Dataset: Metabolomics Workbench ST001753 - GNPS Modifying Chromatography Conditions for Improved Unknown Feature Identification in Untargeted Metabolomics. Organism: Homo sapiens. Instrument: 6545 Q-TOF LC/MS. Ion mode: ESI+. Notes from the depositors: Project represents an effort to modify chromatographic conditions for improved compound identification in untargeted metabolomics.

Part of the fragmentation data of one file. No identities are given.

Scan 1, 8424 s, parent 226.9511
strong (>30%): 90.9762
medium (5-30%): 69.0692 100.1102 125.0605 167.0177 197.0282
weak (<5%): 64.9749 70.9426 100.0750 100.1292 125.0976 142.1583

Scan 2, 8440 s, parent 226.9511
strong (>30%): 90.9762
medium (5-30%): 73.0385 100.1139 109.0433 137.0067 167.0197 195.0965
weak (<5%): 170.8698 190.9990 197.0293

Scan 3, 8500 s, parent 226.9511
strong (>30%): 90.9759
medium (5-30%): 55.0552 90.9984 127.0777 169.0735 195.0997

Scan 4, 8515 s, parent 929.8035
strong (>30%): 46.0653
weak (<5%): 47.0679 880.7488

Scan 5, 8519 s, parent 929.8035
strong (>30%): 46.0655
weak (<5%): 47.0680

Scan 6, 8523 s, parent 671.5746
strong (>30%): 671.5723
medium (5-30%): 303.2297
weak (<5%): 161.1296 243.2136 304.2327 369.3449 371.3567 372.8888 495.2962

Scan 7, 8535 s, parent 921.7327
strong (>30%): 921.7290
weak (<5%): 46.0657 584.9489 852.4783 901.1278

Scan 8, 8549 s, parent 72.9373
strong (>30%): 44.0502 45.0340 55.9347 72.9370
medium (5-30%): 41.0395 42.9993 43.0170 44.9963 45.0549 57.0557 70.0668
weak (<5%): 41.0668

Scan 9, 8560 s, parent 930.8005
strong (>30%): 46.0652
weak (<5%): 47.0677 123.1149

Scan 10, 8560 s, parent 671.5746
strong (>30%): 671.5710
medium (5-30%): 303.2272
weak (<5%): 321.9030 367.3326 390.8655 399.8963 604.0315 604.4958 654.3386

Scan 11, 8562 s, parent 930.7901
strong (>30%): 46.0655
weak (<5%): 47.0676

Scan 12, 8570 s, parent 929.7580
strong (>30%): 46.0653 929.7555
weak (<5%): 47.0681 60.0796 226.9467

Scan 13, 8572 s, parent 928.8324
strong (>30%): 46.0651
medium (5-30%): 928.8308

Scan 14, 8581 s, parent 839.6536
strong (>30%): 839.6512
weak (<5%): 86.0113 226.9496 430.9096 443.8276 468.2631 567.4602 793.0614 833.8841 834.0493

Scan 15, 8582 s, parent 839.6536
strong (>30%): 839.6516
weak (<5%): 46.0645 175.1484 359.0554 430.9002 431.9130 567.8881 723.8426

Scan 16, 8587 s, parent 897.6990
strong (>30%): 897.6964
medium (5-30%): 46.0652
weak (<5%): 79.0551 198.0825 226.9498 344.0070 469.3616 481.2267 569.4547 595.4614 601.5351 613.4860 644.4819 746.6090

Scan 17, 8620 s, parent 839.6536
strong (>30%): 839.6521
weak (<5%): 184.0724 226.9554 430.9012 459.5228 490.3621 498.9031 499.8997 620.3529 636.8059 655.5727 703.8693 822.5888 823.5562

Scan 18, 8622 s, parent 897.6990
strong (>30%): 897.6913
medium (5-30%): 46.0654
weak (<5%): 121.0485 440.8694 451.2904 569.4511 602.7894 617.4592 669.4871 730.4584 761.8517 829.5013 829.7203

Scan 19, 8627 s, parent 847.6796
strong (>30%): 847.6785
medium (5-30%): 46.0654
weak (<5%): 47.0695 64.9775 186.2236 193.1969 326.2118 342.8632 430.8972 498.8904 535.7467 545.4609 619.4650 633.0234

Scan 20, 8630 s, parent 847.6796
strong (>30%): 847.6777
medium (5-30%): 46.0651
weak (<5%): 47.0685 186.2190 313.2400 325.2127 362.9145 420.8760 439.1929 568.3281 575.4999 591.4411 780.5446 789.6296

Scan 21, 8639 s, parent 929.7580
strong (>30%): 46.0656 929.7558
weak (<5%): 74.0700 109.0973 121.0999 430.9093 495.1259 602.5049 645.4738 649.5096 856.7778

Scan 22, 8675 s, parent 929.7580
strong (>30%): 929.7577
medium (5-30%): 46.0655
weak (<5%): 79.0557 102.9138 261.2146 558.4495 598.4915 599.4959 630.5402 647.6093 649.5154 673.5082 880.7489 892.5010

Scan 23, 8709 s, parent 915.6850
strong (>30%): 915.6849
weak (<5%): 90.0955 226.9487 317.2032 430.9225 516.8533 603.5117 618.5270 655.5029 814.3918 830.1777 848.4208 881.1263 913.5375

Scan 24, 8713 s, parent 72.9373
strong (>30%): 44.0500 45.0341 55.9341 57.0570 72.9375
medium (5-30%): 42.0345 56.0491 56.1766 58.0649 59.0485 71.0737
weak (<5%): 44.2990 56.3038

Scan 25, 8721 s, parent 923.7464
strong (>30%): 46.0658
weak (<5%): 47.0613 47.0694 95.0853 201.1615 577.5169

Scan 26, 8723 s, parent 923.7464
strong (>30%): 46.0654
weak (<5%): 47.0680 158.9658 173.1311 545.0281 645.4866

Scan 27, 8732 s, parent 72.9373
strong (>30%): 42.0340 44.0501 45.0337 55.9346 72.9367
medium (5-30%): 43.0172 55.0545 56.0497 70.0662
weak (<5%): 44.0125 45.0964 46.5869 56.6977 57.0577

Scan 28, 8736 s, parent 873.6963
strong (>30%): 46.0653 873.6927
weak (<5%): 47.0696 93.0713 123.1127 311.2643 569.4648 571.4671 573.4788 617.4575 643.6866 645.4830 747.4683 747.8534

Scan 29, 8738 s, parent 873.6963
strong (>30%): 46.0652 873.6922
weak (<5%): 47.0684 90.9760 158.9596 226.9515 568.3070 569.4482 571.4664 601.5221 602.8655 617.4462 645.4805 806.5574

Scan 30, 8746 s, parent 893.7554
strong (>30%): 597.4861 893.7550
medium (5-30%): 261.2217 599.5032 877.7290
weak (<5%): 125.0932 161.1281 226.9460 243.2084 263.2349 595.4659 599.7455 660.9350 697.4619

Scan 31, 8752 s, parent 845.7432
strong (>30%): 547.4717 548.4742 600.5058 828.7129 845.7405
medium (5-30%): 263.2351 549.4795 573.4795 574.4924 599.5007
weak (<5%): 285.2437 546.4561 550.4902 602.5203

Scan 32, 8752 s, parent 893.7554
strong (>30%): 599.5020 893.7548
medium (5-30%): 595.4732 597.4882 877.7238
weak (<5%): 107.0868 221.2255 259.2035 261.2189 287.2338 289.2248 573.4878 859.5184 878.7285

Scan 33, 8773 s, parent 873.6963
strong (>30%): 46.0651 873.6912
weak (<5%): 85.1003 226.9508 257.2386 362.9211 543.4315 805.5359 806.5649

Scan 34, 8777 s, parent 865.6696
strong (>30%): 865.6677
weak (<5%): 77.9716 158.0070 480.3373 512.8942 565.5165 587.4341 592.5305 593.3397

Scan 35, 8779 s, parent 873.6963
strong (>30%): 46.0651 873.6920
weak (<5%): 47.0685 158.9565 212.1479 226.9492 463.1448 534.8124 576.4911 617.4477 673.5169 805.5499 806.5582

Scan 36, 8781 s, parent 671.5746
strong (>30%): 671.5706
medium (5-30%): 176.9194 303.2283 574.0865
weak (<5%): 85.1003 133.0780 498.8983 529.9093 598.7266 599.7639 603.2023 635.4280 639.0436 640.3011

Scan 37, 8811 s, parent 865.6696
strong (>30%): 865.6674
weak (<5%): 226.9441 290.1577 339.8301 390.8651 615.7240 713.3710 859.9396 862.9948

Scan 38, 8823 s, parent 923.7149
strong (>30%): 923.7145
medium (5-30%): 46.0656 855.7396
weak (<5%): 107.0830 263.2395 536.7062 641.5053 645.4792 652.8146 673.5239 790.9969 856.7372 858.2617 903.9045

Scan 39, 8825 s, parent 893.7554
strong (>30%): 893.7482
medium (5-30%): 573.4854
weak (<5%): 59.0584 83.0845 259.2044 287.2357 531.4416 595.4678 597.4834 599.5028 619.5300 637.4637 649.5130 877.7285

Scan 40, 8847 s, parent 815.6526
strong (>30%): 815.6505
weak (<5%): 184.0699 226.9495 334.3817 407.8674 466.2179 543.7731 660.0812 740.1132 783.9427

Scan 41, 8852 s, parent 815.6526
strong (>30%): 815.6513
weak (<5%): 141.0874 184.0721 328.8676 475.7982 534.9408 543.8909 679.8041 769.4172

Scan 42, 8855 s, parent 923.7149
strong (>30%): 923.7110
medium (5-30%): 46.0651 855.7361 856.5707 856.7483
weak (<5%): 57.0688 88.1102 90.0899 162.0447 218.9131 355.9384 423.1460 781.6526 856.4993

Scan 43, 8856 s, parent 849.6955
strong (>30%): 849.6926
medium (5-30%): 551.5016 577.5172
weak (<5%): 95.0857 265.2513 313.2716 549.4857 571.4649 595.4554 621.4771 781.5590

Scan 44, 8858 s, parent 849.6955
strong (>30%): 849.6929
medium (5-30%): 551.5016 577.5179
weak (<5%): 69.0705 74.0959 83.0862 93.0689 116.0771 135.1174 547.4661 549.4767 577.4553 605.5515 833.7616

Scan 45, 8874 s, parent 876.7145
strong (>30%): 876.7115
medium (5-30%): 100.1120
weak (<5%): 46.0645 83.0844 91.0535 101.1126 123.1179 292.9621 429.3716 577.5172 589.5176 596.4724 808.5837 809.5827

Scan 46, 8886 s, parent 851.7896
strong (>30%): 551.5043 552.5040 577.5168 578.5198 851.7883
medium (5-30%): 579.5255
weak (<5%): 74.0972 549.4877 553.5107 606.5560

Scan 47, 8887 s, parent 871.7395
strong (>30%): 573.4871 574.4912 600.5060
medium (5-30%): 46.0647 575.4955 599.5037 601.5104 854.7269 855.7245
weak (<5%): 55.0545 96.0884 263.2366 311.2552 572.4784

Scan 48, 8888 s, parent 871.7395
strong (>30%): 573.4884 574.4893 600.5068 854.7332 871.7309
medium (5-30%): 575.4891 599.5024 601.5068
weak (<5%): 97.1000 261.2184 264.2411 602.5245 836.7098 855.7355

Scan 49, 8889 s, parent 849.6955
strong (>30%): 551.5027 577.5175 849.6923
medium (5-30%): 549.4868
weak (<5%): 74.0937 81.0688 135.1181 226.9494 239.2368 265.2529 407.9602 577.4426 605.5453 833.7634

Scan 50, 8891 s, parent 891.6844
strong (>30%): 891.6842
weak (<5%): 90.9760 341.3036 483.3293 536.4639 590.5055 591.5284 592.5267 594.5187 597.9871 603.5154 618.5486 790.4928 874.7874

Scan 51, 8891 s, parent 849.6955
strong (>30%): 551.5027 577.5187 849.6927
medium (5-30%): 549.4886
weak (<5%): 46.0656 74.0960 165.1637 186.2211 221.2243 605.5560

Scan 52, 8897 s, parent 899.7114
strong (>30%): 46.0654 899.7069
weak (<5%): 57.0694 97.1033 288.9179 595.4823 702.8590 748.6246

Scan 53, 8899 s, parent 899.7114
strong (>30%): 46.0652 899.7090
weak (<5%): 41.0381 47.0690 81.0714 163.1452 297.2621 601.5231 605.5425 763.7996 832.5842 837.5464

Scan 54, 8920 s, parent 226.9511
strong (>30%): 90.9767
medium (5-30%): 69.0313 95.0834 131.0861 148.0205 167.0178 170.8597 197.0306
weak (<5%): 69.0692 79.0554 123.9480

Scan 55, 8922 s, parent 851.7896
strong (>30%): 551.5016 552.5049 577.5153 578.5225 851.7824
medium (5-30%): 549.4835 550.4907 579.5334
weak (<5%): 57.0717 97.1009 265.2488 553.5125 580.5366 606.5585

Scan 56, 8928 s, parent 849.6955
strong (>30%): 551.5010 577.5182 849.6903
medium (5-30%): 549.4922 781.5527 833.7561
weak (<5%): 125.1345 187.2256 265.2574 306.8890 565.5715 573.4805 593.4479 782.5524

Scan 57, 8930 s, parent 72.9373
strong (>30%): 55.9347 72.9372
medium (5-30%): 41.0386 45.0344
weak (<5%): 45.0164 45.0522 46.0641 55.0530

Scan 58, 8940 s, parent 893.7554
strong (>30%): 893.7511
medium (5-30%): 285.2188 573.4865 575.5020 597.4913 621.4832 877.7329
weak (<5%): 107.0842 175.1089 259.2003 337.2684 467.3871 475.3640 547.4673

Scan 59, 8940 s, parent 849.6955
strong (>30%): 551.5020 577.5189 849.6915
medium (5-30%): 186.2192
weak (<5%): 46.0650 69.0688 79.0535 364.2216 549.4805 551.4302 597.4758 597.4974 605.5391 833.7510

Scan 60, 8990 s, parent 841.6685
strong (>30%): 841.6674
weak (<5%): 125.1291 197.0831 637.7445 694.7653 696.0502 748.3419

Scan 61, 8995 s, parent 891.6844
strong (>30%): 891.6836
weak (<5%): 86.0951 261.2116 591.5253 618.5461 671.8058 824.9224

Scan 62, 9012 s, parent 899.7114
strong (>30%): 46.0652 899.7094
weak (<5%): 81.0704 100.1105

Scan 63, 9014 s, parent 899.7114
strong (>30%): 46.0655 899.7071
weak (<5%): 47.0694 205.1037 237.2067 244.2092

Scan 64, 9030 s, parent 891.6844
strong (>30%): 891.6819
weak (<5%): 90.9734 263.2322 265.2516 424.9040 482.8601 545.7521 590.5273 604.5447 641.7985 687.0735 712.8040 732.3051 841.4921

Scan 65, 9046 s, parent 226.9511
strong (>30%): 90.9763
medium (5-30%): 109.1014 149.9985 167.0154
weak (<5%): 46.9851 73.0378 144.1357 194.8643

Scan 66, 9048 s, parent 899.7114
strong (>30%): 46.0656 899.7072
weak (<5%): 47.0687 83.0844 240.2376 336.9188 571.4597 572.4537 577.5027 697.0383 748.6544

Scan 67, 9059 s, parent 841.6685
strong (>30%): 841.6678
weak (<5%): 135.0017 146.9804 273.1762 294.9407 444.9382 771.9100

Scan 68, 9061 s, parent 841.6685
strong (>30%): 841.6678
weak (<5%): 102.1252 158.9618 492.8450 559.4578

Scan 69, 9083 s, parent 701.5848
strong (>30%): 701.5832
medium (5-30%): 333.2401
weak (<5%): 64.9780 90.9744 131.1616 161.1711 186.1380 369.3478 428.3073 585.2656 660.2713

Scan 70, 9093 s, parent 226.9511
strong (>30%): 90.9764
medium (5-30%): 86.0959 97.0958 152.8741 153.0667 167.0164 197.0254
weak (<5%): 73.0393 158.0798

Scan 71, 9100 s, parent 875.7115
strong (>30%): 875.7083
medium (5-30%): 577.5159 603.5336
weak (<5%): 121.1022 165.1600 184.0746 221.2205 226.9461 265.2467 299.1968 514.8757 595.4584 619.4700 859.7599

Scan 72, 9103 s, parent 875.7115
strong (>30%): 875.7089
medium (5-30%): 577.5180 603.5325
weak (<5%): 47.0675 83.0853 95.0848 184.0694 265.2527 339.2854 571.4691 859.7573

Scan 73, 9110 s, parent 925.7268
strong (>30%): 46.0654 925.7243
weak (<5%): 47.0690

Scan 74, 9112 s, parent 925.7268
strong (>30%): 46.0653 925.7231
weak (<5%): 47.0685 109.0974

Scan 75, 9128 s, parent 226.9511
strong (>30%): 90.9763
medium (5-30%): 73.0386 137.0060 149.1339 167.0191 167.0885
weak (<5%): 81.0683 91.9902 97.0971

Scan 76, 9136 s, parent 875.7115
strong (>30%): 577.5169 603.5336 875.7075
weak (<5%): 67.0534

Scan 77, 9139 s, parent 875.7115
strong (>30%): 577.5181 603.5340 875.7074
weak (<5%): 46.0659 859.7697

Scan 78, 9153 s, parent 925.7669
strong (>30%): 46.0657
weak (<5%): 47.0698

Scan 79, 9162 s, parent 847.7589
strong (>30%): 547.4714 548.4731 576.5054 847.7592
medium (5-30%): 83.0859 549.4872 550.4883 575.5038 577.5056 602.5237 604.5293 780.5567 830.7304
weak (<5%): 81.0705

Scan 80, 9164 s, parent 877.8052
strong (>30%): 577.5173 578.5217 604.5368 877.8015
medium (5-30%): 579.5228 603.5331
weak (<5%): 266.2559 605.5352 860.7731

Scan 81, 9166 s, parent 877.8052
strong (>30%): 577.5182 578.5220 604.5372 877.8046
medium (5-30%): 579.5252 603.5326 605.5414
weak (<5%): 860.7776

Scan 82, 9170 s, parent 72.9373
strong (>30%): 44.0499 45.0342 55.9344 72.9367
medium (5-30%): 41.0387 42.0331 43.0543 70.0638
weak (<5%): 42.1384 57.0341

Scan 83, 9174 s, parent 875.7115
strong (>30%): 577.5169 603.5333 875.7086
medium (5-30%): 46.0648
weak (<5%): 47.0683

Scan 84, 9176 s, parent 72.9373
strong (>30%): 45.0340 55.9347 72.9371
medium (5-30%): 41.0389 44.0497 56.3880
weak (<5%): 43.0375 56.3957

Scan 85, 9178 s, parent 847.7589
strong (>30%): 547.4704 548.4747 549.4845 550.4907 574.4885 575.5029 576.5057 602.5205 847.7554
medium (5-30%): 83.0870 263.2341 601.5164 604.5369 830.7318

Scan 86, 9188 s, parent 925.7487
strong (>30%): 46.0654
weak (<5%): 47.0688 74.0947 105.0674 217.1929 226.9576 228.9558 315.2640 321.2374 627.5313 629.5366 712.8233 858.3250 902.3644

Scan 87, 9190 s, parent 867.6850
strong (>30%): 867.6840
weak (<5%): 326.1106 362.9220 430.9142 575.4944 595.8201 663.3956 780.8986 799.0479 804.4000 822.5543

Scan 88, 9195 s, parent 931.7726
strong (>30%): 931.7686
medium (5-30%): 74.0967 100.1110
weak (<5%): 55.0520 102.0474 102.1184 307.1190 466.8865 599.4924 604.4589 649.5213 650.5358 651.5179 675.5420

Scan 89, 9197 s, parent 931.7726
strong (>30%): 931.7715
medium (5-30%): 74.0962 100.1108
weak (<5%): 88.0745 101.1154 102.1196 109.0978 135.1145 176.9578 348.6799 549.4847 599.4993 712.8693 869.3631

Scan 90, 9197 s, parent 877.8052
strong (>30%): 577.5171 578.5208 604.5366 877.8027
medium (5-30%): 579.5229 603.5329
weak (<5%): 340.2867 578.4656 605.5363

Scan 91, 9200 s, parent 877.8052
strong (>30%): 577.5189 578.5216 604.5381 877.8033
medium (5-30%): 46.0653 579.5215 603.5349 605.5377
weak (<5%): 265.2511
